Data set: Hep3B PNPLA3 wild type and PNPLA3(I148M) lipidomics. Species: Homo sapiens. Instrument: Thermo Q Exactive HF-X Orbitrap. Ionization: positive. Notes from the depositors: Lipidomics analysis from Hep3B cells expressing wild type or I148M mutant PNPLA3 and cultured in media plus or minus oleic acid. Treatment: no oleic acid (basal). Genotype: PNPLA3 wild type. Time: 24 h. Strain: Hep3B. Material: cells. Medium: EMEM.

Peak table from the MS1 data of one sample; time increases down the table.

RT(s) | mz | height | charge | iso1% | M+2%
1259 | 282.2789 | 1.3e6 | - | - | -
1259 | 976.9256 | 1.1e6 | - | - | -
1260 | 831.7350 | 3.4e6 | - | - | -
1260 | 1690.5066 | 3.2e6 | 1 | 105 | 74
1260 | 1645.5240 | 2.8e6 | 1 | 111 | 76
1260 | 845.9279 | 2.6e6 | - | - | -
1260 | 496.4206 | 1.4e6 | - | - | -
1260 | 1829.6415 | 1.1e6 | - | - | -
1260 | 681.4830 | 6.6e5 | - | - | -
1260 | 523.4721 | 5.7e5 | - | - | -
1261 | 537.4876 | 4.0e6 | 1 | 31 | -
1261 | 580.5383 | 3.3e6 | - | - | -
1261 | 1665.4969 | 2.5e6 | 1 | 59 | -
1261 | 1027.9124 | 1.1e6 | - | - | -
1262 | 859.7151 | 6.2e6 | 1 | 53 | -
1262 | 630.6182 | 2.4e6 | - | - | -
1262 | 684.6113 | 2.2e6 | - | - | -
1262 | 719.6490 | 1.2e6 | - | - | -
1262 | 915.8947 | 1.1e6 | - | - | -
1262 | 504.0406 | 9.8e5 | - | - | -
1262 | 846.7013 | 7.6e5 | - | - | -
1262 | 923.7472 | 5.5e5 | - | - | -
1263 | 985.8192 | 4.7e6 | 1 | 54 | 25
1263 | 1008.8852 | 4.1e6 | 1 | 38 | 75
1263 | 729.6589 | 2.1e6 | 1 | 44 | -
1263 | 1032.8944 | 1.7e6 | 1 | 80 | -
1263 | 1036.8912 | 1.4e6 | 1 | 91 | -
1263 | 1001.7927 | 1.4e6 | - | - | -
1263 | 702.5357 | 1.1e6 | - | - | -
1263 | 732.5503 | 1.0e6 | - | - | -
1263 | 680.4803 | 9.3e5 | - | - | -
1263 | 747.6638 | 9.3e5 | - | - | -
1263 | 739.7025 | 9.2e5 | - | - | -
1264 | 742.6494 | 5.8e6 | 1 | 55 | -
1264 | 723.6013 | 4.9e6 | 1 | 54 | -
1264 | 975.7766 | 2.3e6 | 1 | 56 | -
1264 | 664.4568 | 1.1e6 | - | - | -
1264 | 855.7399 | 9.9e5 | - | - | -
1264 | 234.0971 | 8.8e5 | - | - | -
1264 | 922.7901 | 8.6e5 | - | - | -
1265 | 700.6071 | 2.0e6 | - | - | -
1265 | 994.8774 | 1.2e6 | - | - | -
1265 | 540.4471 | 1.2e6 | - | - | -
1265 | 313.1430 | 8.8e5 | - | - | -
1266 | 951.7771 | 4.4e6 | - | - | -
1266 | 968.8659 | 3.1e6 | 1 | 76 | 50
1266 | 973.9034 | 1.9e6 | - | - | -
1266 | 953.7851 | 1.5e6 | - | - | -
1266 | 1867.6625 | 1.5e6 | - | - | -
1266 | 760.6726 | 1.2e6 | - | - | -
1266 | 995.8801 | 1.2e6 | - | - | -
1266 | 997.8955 | 8.7e5 | - | - | -
1266 | 391.2837 | 7.6e5 | - | - | -
1266 | 1843.6619 | 4.8e6 | 1 | 89 | 65
1266 | 944.8568 | 3.5e6 | - | - | -
1266 | 604.6029 | 2.0e6 | - | - | -
1266 | 971.8734 | 1.8e6 | - | - | -
1267 | 967.8802 | 2.3e6 | - | - | -
1267 | 1841.6464 | 1.9e6 | 1 | 102 | -
1268 | 946.8766 | 5.5e6 | 1 | 65 | -
1268 | 1796.5772 | 4.0e6 | 1 | 153 | -
1268 | 945.8626 | 3.7e6 | - | - | -
1268 | 666.6578 | 2.3e6 | - | - | -
1269 | 226.2036 | 2.6e6 | - | - | -
1269 | 226.2102 | 1.9e6 | - | - | -
1269 | 887.8056 | 1.8e6 | - | - | -
1269 | 226.4546 | 1.7e6 | - | - | -
1269 | 226.4609 | 1.4e6 | - | - | -
1270 | 1771.5729 | 6.4e6 | 1 | 85 | -
1270 | 912.8431 | 4.3e6 | - | - | -
1270 | 896.9261 | 4.2e6 | - | - | -
1270 | 1770.5703 | 3.5e6 | - | - | -
1270 | 897.9178 | 3.0e6 | - | - | -
1270 | 913.8591 | 2.7e6 | - | - | -
1271 | 871.2467 | 5.7e6 | - | - | -
1271 | 886.4858 | 5.3e6 | - | - | -
1271 | 872.2374 | 3.7e6 | - | - | -
1271 | 887.5006 | 3.4e6 | - | - | -
1271 | 704.6305 | 1.7e6 | - | - | -
1271 | 556.4418 | 1.1e6 | - | - | -
1272 | 899.7450 | 6.7e6 | 1 | 58 | -
1272 | 1744.5484 | 5.4e6 | 1 | 147 | 104
1272 | 219.6997 | 3.9e6 | - | - | -
1272 | 921.8662 | 3.5e6 | - | - | -
1272 | 219.7065 | 3.4e6 | - | - | -
1272 | 219.9507 | 2.4e6 | - | - | -
1272 | 640.6026 | 2.4e6 | - | - | -
1272 | 219.9569 | 2.3e6 | - | - | -
1272 | 614.4833 | 1.8e6 | - | - | -
1273 | 214.3571 | 4.9e6 | - | - | -
1273 | 482.4050 | 1.4e6 | - | - | -
1273 | 1475.3659 | 5.0e6 | 1 | 119 | 51
1274 | 1718.5466 | 4.5e6 | 1 | 168 | 104
1274 | 860.1290 | 3.9e6 | - | - | -
1274 | 845.5657 | 3.9e6 | - | - | -
1274 | 846.5553 | 2.8e6 | - | - | -
1274 | 861.1454 | 2.8e6 | - | - | -
1274 | 213.4528 | 1.9e6 | - | - | -
1274 | 438.3785 | 1.5e6 | - | - | -
1275 | 213.1960 | 3.1e6 | - | - | -
1275 | 213.2023 | 3.0e6 | - | - | -
1275 | 963.9042 | 2.2e6 | - | - | -
1275 | 213.4469 | 2.0e6 | - | - | -
1275 | 600.4668 | 1.8e6 | - | - | -
1276 | 1501.3846 | 5.4e6 | 1 | 119 | 66
1276 | 313.3212 | 2.5e6 | - | - | -
1276 | 839.7898 | 1.4e6 | - | - | -
1277 | 1449.3544 | 4.6e6 | 1 | 82 | 43
1277 | 1315.2019 | 2.6e6 | 1 | 109 | 32
1277 | 1454.3092 | 1.6e6 | 1 | 93 | -
1278 | 614.5868 | 3.7e6 | - | - | -
1278 | 1237.1550 | 3.5e6 | 1 | 95 | -
1278 | 909.7873 | 3.5e6 | 1 | 56 | 25
1278 | 1194.1125 | 3.0e6 | - | - | -
1278 | 243.2105 | 2.8e6 | - | - | -
1278 | 257.2260 | 2.3e6 | - | - | -
1278 | 968.8758 | 2.0e6 | 1 | 60 | -
1278 | 1834.7114 | 1.8e6 | - | - | -
1278 | 287.2729 | 1.4e6 | - | - | -
1278 | 259.2417 | 1.3e6 | - | - | -
1278 | 900.7504 | 1.1e6 | - | - | -
1278 | 916.8326 | 8.8e5 | - | - | -
1278 | 681.4828 | 8.3e5 | - | - | -
1279 | 1289.1883 | 6.6e6 | 1 | 84 | 37
1279 | 1341.2189 | 1.3e6 | 1 | 132 | 74
1279 | 671.5738 | 1.3e6 | - | - | -
1279 | 851.7883 | 1.2e6 | - | - | -
1279 | 273.1846 | 1.1e6 | - | - | -
1279 | 826.7768 | 8.2e5 | - | - | -
1279 | 926.7629 | 6.1e5 | - | - | -
1280 | 383.3669 | 1.9e6 | - | - | -
1280 | 1252.1743 | 1.7e6 | - | - | -
1280 | 954.8469 | 1.5e6 | 1 | 62 | -
1280 | 697.5889 | 1.4e6 | - | - | -
1280 | 1251.1723 | 1.4e6 | - | - | -
1280 | 367.3360 | 8.2e5 | - | - | -
1280 | 987.8340 | 6.9e5 | - | - | -
1280 | 420.3322 | 6.1e5 | - | - | -
1281 | 383.3304 | 1.4e6 | - | - | -
1281 | 645.5808 | 9.5e5 | - | - | -
1281 | 1781.6395 | 5.1e5 | - | - | -
1282 | 890.8170 | 3.2e6 | 1 | 65 | -
1282 | 974.8731 | 3.0e6 | 1 | 80 | 37
1282 | 935.8022 | 1.8e6 | 1 | 62 | -
1282 | 961.8177 | 1.8e6 | 1 | 51 | -
1282 | 1032.8939 | 1.7e6 | 1 | 65 | -
1282 | 1367.2338 | 1.1e6 | 1 | 88 | -
1282 | 902.8174 | 9.3e5 | - | - | -
1282 | 1000.8997 | 8.4e5 | - | - | -
1282 | 739.5749 | 7.4e5 | - | - | -
1282 | 961.8981 | 6.4e5 | - | - | -
1282 | 1006.8784 | 4.6e6 | 1 | 67 | -
1282 | 724.6046 | 2.6e6 | 1 | 38 | -
1282 | 862.8213 | 2.6e6 | 1 | 60 | -
1282 | 939.7775 | 2.4e6 | 1 | 68 | 24
1282 | 1753.6163 | 1.5e6 | 1 | 101 | 63
1282 | 1820.6645 | 8.0e5 | - | - | -
1282 | 1553.4160 | 7.7e5 | - | - | -
1282 | 617.5500 | 7.6e5 | - | - | -
1282 | 927.0418 | 6.6e5 | - | - | -
1282 | 645.6294 | 5.1e5 | - | - | -
1283 | 1793.6476 | 1.3e6 | 1 | 130 | 95
1283 | 942.8487 | 1.3e6 | 1 | 73 | -
1283 | 717.6129 | 1.0e6 | 1 | 48 | -
1284 | 619.5656 | 4.7e6 | 1 | 47 | 11
1284 | 864.7997 | 3.5e6 | 1 | 67 | -
1284 | 1727.6001 | 1.7e6 | 1 | 115 | 90
1284 | 760.5823 | 1.3e6 | 1 | 51 | -
1284 | 1567.4356 | 5.2e5 | - | - | -
1285 | 913.7617 | 6.5e6 | 1 | 63 | 23
1285 | 723.6012 | 5.5e6 | - | - | -
1285 | 665.5982 | 4.1e6 | - | - | -
1285 | 591.5344 | 3.9e6 | 1 | 58 | -
1285 | 699.6028 | 3.3e6 | - | - | -
1285 | 1767.6333 | 2.8e6 | 1 | 137 | 86
1285 | 1034.9106 | 2.6e6 | 1 | 87 | 36
1285 | 563.5395 | 1.8e6 | 1 | 45 | -
1285 | 935.8824 | 1.8e6 | - | - | -
1285 | 885.0899 | 1.6e6 | - | - | -
1285 | 900.6764 | 1.5e6 | - | - | -
1285 | 876.8010 | 1.2e6 | 1 | 73 | -
1285 | 584.4732 | 1.1e6 | - | - | -
1285 | 886.0787 | 9.4e5 | - | - | -
1285 | 901.6964 | 8.9e5 | - | - | -
1285 | 223.2040 | 6.8e5 | - | - | -
1286 | 836.8057 | 3.9e6 | 1 | 67 | -
1286 | 970.8795 | 3.4e6 | 1 | 77 | -
1286 | 1741.6167 | 1.7e6 | 1 | 128 | -
1286 | 704.6302 | 1.5e6 | - | - | -
1286 | 537.5354 | 6.8e5 | - | - | -
1287 | 887.7464 | 3.6e6 | 1 | 61 | 26
1287 | 271.1513 | 1.0e6 | - | - | -
1287 | 1005.8572 | 8.7e5 | - | - | -
1287 | 218.2113 | 6.3e5 | - | - | -
1287 | 381.3514 | 6.3e5 | - | - | -
1287 | 714.6584 | 5.7e5 | - | - | -
1288 | 593.5500 | 6.8e6 | 1 | 38 | 8
1288 | 922.8426 | 6.0e6 | 1 | 62 | 23
1288 | 565.5186 | 4.5e6 | 1 | 35 | -
1288 | 1265.1880 | 1.6e6 | 1 | 84 | -
